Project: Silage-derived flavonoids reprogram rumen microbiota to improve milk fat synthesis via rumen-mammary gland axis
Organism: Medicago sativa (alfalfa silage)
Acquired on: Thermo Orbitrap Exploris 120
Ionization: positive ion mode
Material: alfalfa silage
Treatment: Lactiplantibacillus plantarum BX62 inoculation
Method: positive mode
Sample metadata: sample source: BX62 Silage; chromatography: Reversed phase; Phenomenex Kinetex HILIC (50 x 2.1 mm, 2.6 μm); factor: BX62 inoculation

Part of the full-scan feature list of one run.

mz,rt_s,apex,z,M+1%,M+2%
717.5304,331,2.0e6,1,50,-
579.4853,331,1.9e6,1,41,-
584.5043,332,7.8e6,1,40,-
293.2112,332,4.7e6,1,19,-
580.5151,332,2.3e6,1,42,10
73.8293,332,2.1e6,-,-,-
602.5157,332,1.4e6,-,-,-
551.4660,332,1.4e6,-,-,-
701.5385,332,1.3e6,1,53,-
577.4834,333,8.6e6,1,40,-
607.2921,333,3.0e6,-,-,-
552.4843,333,2.7e6,1,36,-
613.4840,333,2.7e6,1,45,10
443.2949,333,2.0e6,1,43,-
535.4554,333,1.7e6,1,37,-
557.4368,333,1.6e6,1,38,-
629.4782,333,1.4e6,1,47,-
841.4897,333,2.4e6,1,52,16
736.5431,333,1.8e6,-,-,-
219.1743,333,1.7e6,1,18,-
73.7179,334,4.7e6,-,-,-
73.8294,334,2.2e6,-,-,-
560.4757,334,1.6e6,-,-,-
803.5496,334,2.7e6,1,54,17
536.4891,334,1.6e6,1,38,-
513.4133,334,1.5e6,1,33,-
432.3837,335,2.6e6,1,34,-
491.4308,335,2.0e6,1,30,-
508.4575,335,1.8e6,1,30,-
778.5159,336,2.8e6,1,74,-
111.1999,336,1.4e6,-,-,-
75.0755,336,1.3e6,-,-,-
887.5683,336,9.9e6,1,61,21
583.4735,336,2.7e6,1,38,-
560.5041,336,2.2e6,1,30,-
869.4851,336,1.9e6,1,61,-
501.2852,336,1.6e6,-,-,-
321.3154,336,4.4e6,1,22,-
447.4044,336,2.9e6,1,33,-
75.0759,336,2.4e6,-,-,-
575.4679,336,2.2e6,1,37,-
587.4677,336,1.9e6,1,47,-
492.4627,336,1.8e6,1,29,-
1024.8303,336,1.7e6,1,80,-
599.4675,336,1.6e6,1,37,-
589.4827,336,1.5e6,1,51,-
312.3261,337,9.9e6,1,22,-
649.6610,337,1.9e6,1,55,-
703.3857,338,6.0e6,1,47,13
499.2692,338,1.7e6,1,34,-
542.4211,338,1.5e6,1,37,-
571.4728,338,1.3e6,1,41,-
903.5633,338,4.3e6,1,59,24
347.2582,338,3.8e6,1,24,-
677.3701,338,3.2e6,1,47,13
305.2475,338,1.8e6,1,26,-
580.5308,338,1.5e6,-,-,-
404.3161,338,6.8e6,1,32,-
559.4719,338,3.8e6,-,-,-
505.3889,338,3.0e6,1,38,-
295.2268,338,2.3e6,1,16,-
766.6229,338,1.9e6,1,40,-
487.3784,338,1.5e6,1,34,-
691.3858,338,1.5e6,1,56,-
747.6077,339,6.9e6,1,68,27
683.5251,339,5.3e6,1,52,-
598.5408,339,2.3e6,1,24,-
761.5872,339,2.1e6,1,73,-
729.4015,339,2.1e6,1,54,19
477.3942,339,2.0e6,1,30,-
538.5196,339,5.5e6,1,37,-
463.3784,339,4.2e6,1,34,-
755.5217,339,3.1e6,1,35,28
537.5358,339,2.9e6,1,21,-
765.6168,339,2.4e6,-,-,-
779.5967,339,2.2e6,1,69,-
745.5925,339,2.2e6,1,62,-
763.6021,339,2.2e6,1,73,-
538.4836,339,1.7e6,-,-,-
536.4679,339,1.4e6,-,-,-
622.5405,339,1.3e6,1,33,-
625.4839,339,1.3e6,1,44,-
617.3494,340,7.7e6,1,45,10
557.6025,340,3.6e6,1,39,-
404.2833,340,2.7e6,1,23,-
519.4046,340,2.1e6,1,32,-
575.6132,340,2.0e6,1,37,-
565.5669,340,1.8e6,1,45,-
624.5567,340,1.5e6,-,-,-
604.5316,340,4.4e6,1,33,-
447.3140,340,2.0e6,1,26,-
465.3945,340,2.0e6,1,26,-
583.5305,340,1.5e6,1,41,-
584.4882,340,1.2e6,-,-,-
685.5388,340,2.6e6,1,51,-
719.5457,341,2.0e6,1,50,-
391.3574,341,1.5e6,1,24,-
416.3079,341,1.3e6,-,-,-
573.4884,341,5.7e6,-,-,-
605.3493,341,5.3e6,1,46,9
